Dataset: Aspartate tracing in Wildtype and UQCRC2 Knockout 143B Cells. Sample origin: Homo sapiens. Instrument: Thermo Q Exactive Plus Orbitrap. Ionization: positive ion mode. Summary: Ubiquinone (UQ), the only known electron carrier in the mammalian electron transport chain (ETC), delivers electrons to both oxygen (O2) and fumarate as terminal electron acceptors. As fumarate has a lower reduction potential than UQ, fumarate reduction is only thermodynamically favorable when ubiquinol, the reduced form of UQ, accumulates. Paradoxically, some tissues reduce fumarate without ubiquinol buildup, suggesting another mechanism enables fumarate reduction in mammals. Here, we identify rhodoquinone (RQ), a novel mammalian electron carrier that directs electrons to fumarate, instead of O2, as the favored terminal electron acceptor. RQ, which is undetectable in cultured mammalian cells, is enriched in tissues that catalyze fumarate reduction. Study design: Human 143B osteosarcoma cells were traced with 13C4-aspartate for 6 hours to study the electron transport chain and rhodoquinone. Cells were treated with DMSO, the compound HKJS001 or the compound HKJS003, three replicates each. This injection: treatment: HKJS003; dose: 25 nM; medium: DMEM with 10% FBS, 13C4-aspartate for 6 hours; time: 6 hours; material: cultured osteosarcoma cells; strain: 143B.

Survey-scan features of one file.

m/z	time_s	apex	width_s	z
204.123	649	3.7e4	23	-
139.086	649	3.2e4	28	-
164.136	649	3.1e4	67	-
185.117	649	3.0e4	29	-
184.065	649	2.7e4	10	-
616.168	650	1.3e5	15	-
212.085	650	1.2e5	60	-
651.114	650	7.0e4	12	-
271.143	650	6.9e4	20	-
657.121	650	4.3e4	12	-
691.059	650	4.2e4	10	-
733.103	650	3.8e4	10	-
673.070	650	3.3e4	7	-
162.091	650	2.7e4	15	-
159.157	650	2.6e4	15	-
238.038	652	6.7e4	13	-
346.046	652	4.8e4	51	-
227.200	652	3.3e4	23	-
277.103	653	2.2e5	15	-
259.092	653	1.5e5	13	-
519.178	653	4.3e4	28	-
167.118	653	2.9e4	22	-
88.078	655	1.5e5	6	-
121.966	655	4.9e4	136	-
672.075	655	3.9e4	15	-
304.175	655	3.9e4	7	-
170.092	655	2.8e4	15	-
280.096	656	3.3e4	10	-
281.247	656	3.2e4	12	-
201.123	656	2.8e4	9	-
243.185	659	1.9e5	6	1
183.185	659	1.1e5	19	-
444.031	659	6.5e4	41	-
235.913	659	6.3e4	93	-
516.425	659	5.2e4	22	-
228.123	659	4.8e4	133	-
352.305	659	3.9e4	76	-
127.123	659	3.9e4	44	-
188.107	659	3.8e4	168	-
101.108	659	3.6e4	35	-
124.044	659	3.2e4	7	-
214.143	659	2.9e4	20	-
263.087	661	1.7e5	15	-
220.925	661	4.2e4	50	-
285.069	661	4.1e4	10	-
111.081	661	3.8e4	45	-
118.123	661	2.7e4	9	-
144.081	661	2.5e4	15	-
271.053	662	1.3e5	15	-
487.985	662	5.4e4	20	-
137.060	662	3.5e4	19	-
332.185	662	3.3e4	34	-
245.076	663	1.5e5	16	-
171.100	663	5.8e4	144	-
399.250	663	3.6e4	31	-
195.101	663	2.5e4	26	-
258.110	665	2.4e5	19	-
502.002	665	9.7e4	17	-
253.085	665	7.9e4	13	-
171.156	665	6.2e4	10	-
134.045	665	4.8e4	15	-
184.133	665	3.5e4	64	-
157.086	665	3.3e4	28	-
160.116	665	3.1e4	22	-
97.040	665	3.0e4	76	-
89.025	665	3.0e4	10	-
103.956	666	1.4e5	137	-
233.914	666	5.3e4	90	-
259.021	666	5.1e4	23	-
122.096	666	4.1e4	224	-
429.278	666	3.9e4	61	-
227.127	666	3.2e4	28	-
257.153	666	2.8e4	13	-
280.263	666	2.6e4	26	-
506.943	668	7.4e4	23	-
335.278	668	2.8e4	26	-
225.185	668	2.8e4	17	-
338.341	668	2.4e4	15	-
506.959	669	6.5e4	22	-
108.081	669	4.5e4	233	-
174.149	669	4.0e4	29	-
295.226	669	3.9e4	74	-
418.379	669	2.9e4	32	-
192.174	669	2.5e4	10	-
147.055	669	2.3e4	19	-
283.226	671	3.3e4	9	-
440.962	672	3.7e4	18	-
255.195	672	2.4e4	13	-
105.954	674	7.4e4	63	-
171.156	674	4.9e4	12	-
173.156	674	3.7e4	47	-
135.117	674	3.6e4	45	-
202.122	674	3.3e4	7	-
378.958	674	2.6e4	9	-
341.003	675	8.9e4	26	-
384.966	675	5.4e4	29	-
382.959	675	5.3e4	23	-
325.143	675	3.5e4	9	-
618.071	675	3.4e4	10	-
300.983	675	2.7e4	19	-
